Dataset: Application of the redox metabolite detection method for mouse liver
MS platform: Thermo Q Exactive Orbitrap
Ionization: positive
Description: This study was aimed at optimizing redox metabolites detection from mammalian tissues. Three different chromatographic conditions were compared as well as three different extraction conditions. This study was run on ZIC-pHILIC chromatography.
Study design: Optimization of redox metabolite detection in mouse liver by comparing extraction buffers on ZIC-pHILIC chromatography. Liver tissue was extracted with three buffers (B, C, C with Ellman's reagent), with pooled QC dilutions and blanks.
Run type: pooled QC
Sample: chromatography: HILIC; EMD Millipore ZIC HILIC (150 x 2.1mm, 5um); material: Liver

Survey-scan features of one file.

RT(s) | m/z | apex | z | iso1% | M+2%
517 | 557.246 | 5.2e4 | - | - | -
517 | 193.095 | 5.1e4 | - | - | -
517 | 257.003 | 5.0e4 | - | - | -
517 | 191.103 | 3.8e4 | - | - | -
517 | 269.116 | 2.9e4 | - | - | -
517 | 314.146 | 2.8e4 | - | - | -
517 | 118.065 | 2.7e4 | - | - | -
517 | 279.038 | 2.5e4 | - | - | -
517 | 239.103 | 2.1e4 | - | - | -
517 | 360.977 | 2.1e4 | - | - | -
518 | 399.031 | 1.0e5 | - | - | -
518 | 415.075 | 1.0e5 | - | - | -
518 | 74.098 | 8.0e4 | - | - | -
518 | 463.146 | 6.9e4 | - | - | -
518 | 219.097 | 3.7e4 | - | - | -
518 | 595.090 | 3.6e4 | - | - | -
518 | 425.287 | 3.4e4 | - | - | -
518 | 509.324 | 3.0e4 | - | - | -
518 | 210.196 | 2.8e4 | - | - | -
518 | 247.226 | 2.7e4 | - | - | -
518 | 203.223 | 2.5e4 | - | - | -
520 | 261.120 | 9.3e4 | - | - | -
520 | 181.028 | 8.9e4 | - | - | -
520 | 399.098 | 5.9e4 | - | - | -
520 | 567.091 | 5.5e4 | - | - | -
520 | 216.066 | 4.4e4 | - | - | -
520 | 399.081 | 4.3e4 | - | - | -
520 | 414.177 | 4.2e4 | - | - | -
520 | 323.000 | 4.1e4 | - | - | -
520 | 233.149 | 4.0e4 | - | - | -
520 | 413.266 | 3.1e4 | - | - | -
520 | 411.063 | 3.1e4 | - | - | -
520 | 200.023 | 2.8e4 | - | - | -
520 | 275.005 | 2.8e4 | - | - | -
520 | 212.090 | 2.0e4 | - | - | -
520 | 211.181 | 1.8e4 | - | - | -
521 | 102.055 | 1.2e5 | - | - | -
521 | 306.029 | 1.0e5 | - | - | -
521 | 183.149 | 7.6e4 | - | - | -
521 | 125.076 | 5.2e4 | - | - | -
